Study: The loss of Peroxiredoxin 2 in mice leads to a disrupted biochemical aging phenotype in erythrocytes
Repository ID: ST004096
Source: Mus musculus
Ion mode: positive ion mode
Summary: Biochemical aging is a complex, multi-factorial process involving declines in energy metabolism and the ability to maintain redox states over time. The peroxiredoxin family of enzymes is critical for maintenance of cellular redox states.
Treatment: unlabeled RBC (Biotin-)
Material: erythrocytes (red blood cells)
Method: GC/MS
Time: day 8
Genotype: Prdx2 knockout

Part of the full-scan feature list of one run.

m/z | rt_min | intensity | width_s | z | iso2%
99.2 | 14.71 | 5.5e5 | 2 | - | -
153.2 | 14.71 | 5.4e5 | 2 | - | -
112.1 | 14.71 | 5.0e5 | 2 | - | -
138.2 | 14.71 | 4.4e5 | 2 | - | -
372.5 | 14.71 | 4.3e5 | 1 | - | -
98.1 | 14.71 | 4.0e5 | 2 | - | -
190.3 | 14.71 | 3.8e5 | 2 | - | -
192.2 | 14.71 | 3.5e5 | 2 | - | -
84.2 | 14.71 | 3.4e5 | 2 | - | -
449.4 | 14.71 | 3.4e5 | 1 | 1 | 14
260.3 | 14.72 | 6.4e5 | 2 | - | -
218.3 | 14.72 | 6.1e5 | 2 | - | -
167.2 | 14.72 | 4.8e5 | 2 | - | -
178.2 | 14.72 | 3.6e5 | 2 | - | -
106.2 | 14.72 | 1.3e6 | 2 | - | -
367.6 | 14.72 | 9.1e5 | 2 | - | -
127.2 | 14.72 | 9.0e5 | 2 | - | -
110.2 | 14.72 | 8.5e5 | 2 | - | -
367.0 | 14.72 | 5.2e5 | 1 | - | -
220.2 | 14.72 | 4.1e5 | 2 | - | -
302.3 | 14.72 | 3.9e5 | 2 | - | -
176.2 | 14.72 | 3.8e5 | 2 | - | -
234.3 | 14.72 | 3.7e5 | 2 | - | -
129.0 | 14.73 | 2.4e7 | 1 | 1 | -
73.0 | 14.73 | 1.6e7 | 1 | 1 | -
329.4 | 14.73 | 1.4e7 | 1 | 1 | 5
75.0 | 14.73 | 9.4e6 | 1 | - | -
368.4 | 14.73 | 8.7e6 | 1 | 1 | 4
95.1 | 14.73 | 6.7e6 | 1 | 1 | 28
119.1 | 14.73 | 6.4e6 | 1 | - | -
57.1 | 14.73 | 6.0e6 | 1 | 1 | 7
121.1 | 14.73 | 5.9e6 | 1 | - | -
81.1 | 14.73 | 5.9e6 | 1 | 1 | -
353.4 | 14.73 | 5.5e6 | 1 | 1 | 7
55.1 | 14.73 | 5.4e6 | 1 | - | -
145.1 | 14.73 | 5.3e6 | 1 | - | -
107.1 | 14.73 | 5.1e6 | 1 | - | -
69.1 | 14.73 | 4.8e6 | 1 | - | -
328.4 | 14.73 | 4.5e6 | 1 | - | -
71.1 | 14.73 | 4.5e6 | 1 | - | -
105.1 | 14.73 | 4.2e6 | 1 | - | -
133.1 | 14.73 | 4.1e6 | 1 | - | -
93.1 | 14.73 | 3.8e6 | 1 | - | -
120.1 | 14.73 | 3.7e6 | 1 | - | -
159.2 | 14.73 | 3.6e6 | 1 | - | -
79.1 | 14.73 | 3.5e6 | 1 | - | -
109.1 | 14.73 | 3.5e6 | 1 | - | -
147.2 | 14.73 | 3.5e6 | 1 | - | -
91.1 | 14.73 | 3.3e6 | 1 | - | -
161.2 | 14.73 | 3.0e6 | 1 | - | -
135.1 | 14.73 | 3.0e6 | 1 | - | -
67.1 | 14.73 | 2.8e6 | 1 | - | -
143.1 | 14.73 | 2.8e6 | 1 | - | -
213.2 | 14.73 | 2.8e6 | 1 | - | -
247.3 | 14.73 | 2.8e6 | 2 | 1 | 7
160.2 | 14.73 | 2.7e6 | 1 | - | -
83.1 | 14.73 | 2.6e6 | 1 | - | -
458.5 | 14.73 | 2.3e6 | 1 | 1 | 9
327.3 | 14.73 | 2.3e6 | 1 | - | -
255.3 | 14.73 | 2.2e6 | 1 | 1 | 13
117.1 | 14.73 | 2.2e6 | 1 | - | -
163.2 | 14.73 | 2.1e6 | 2 | - | -
146.2 | 14.73 | 2.0e6 | 2 | - | -
123.1 | 14.73 | 1.9e6 | 2 | - | -
173.2 | 14.73 | 1.7e6 | 1 | - | -
149.2 | 14.73 | 1.7e6 | 2 | - | -
275.4 | 14.73 | 1.7e6 | 2 | 1 | 6
106.1 | 14.73 | 1.6e6 | 2 | - | -
157.2 | 14.73 | 1.6e6 | 1 | - | -
217.3 | 14.73 | 1.6e6 | 1 | - | -
203.2 | 14.73 | 1.6e6 | 1 | - | -
132.1 | 14.73 | 1.5e6 | 2 | - | -
144.2 | 14.73 | 1.5e6 | 1 | - | -
219.3 | 14.73 | 1.5e6 | 2 | - | -
199.2 | 14.73 | 1.4e6 | 1 | - | -
118.1 | 14.73 | 1.4e6 | 1 | - | -
108.1 | 14.73 | 1.3e6 | 2 | - | -
148.2 | 14.73 | 1.3e6 | 2 | - | -
134.2 | 14.73 | 1.3e6 | 2 | - | -
94.1 | 14.73 | 1.3e6 | 2 | - | -
215.3 | 14.73 | 1.3e6 | 1 | - | -
201.2 | 14.73 | 1.3e6 | 1 | - | -
122.2 | 14.73 | 1.2e6 | 2 | - | -
175.2 | 14.73 | 1.2e6 | 1 | - | -
77.1 | 14.73 | 1.2e6 | 1 | - | -
155.1 | 14.73 | 1.2e6 | 1 | - | -
111.1 | 14.73 | 1.2e6 | 2 | - | -
214.3 | 14.73 | 1.2e6 | 1 | - | -
189.2 | 14.73 | 1.1e6 | 1 | - | -
158.2 | 14.73 | 1.1e6 | 1 | - | -
185.2 | 14.73 | 1.1e6 | 1 | - | -
92.2 | 14.73 | 1.1e6 | 1 | - | -
56.1 | 14.73 | 1.1e6 | 2 | - | -
259.2 | 14.73 | 1.1e6 | 1 | - | -
233.3 | 14.73 | 1.0e6 | 2 | - | -
443.5 | 14.73 | 1.0e6 | 1 | 1 | 9
326.4 | 14.73 | 1.0e6 | 1 | - | -
137.2 | 14.73 | 9.8e5 | 2 | - | -
127.9 | 14.73 | 9.7e5 | 1 | - | -
162.2 | 14.73 | 9.5e5 | 2 | - | -
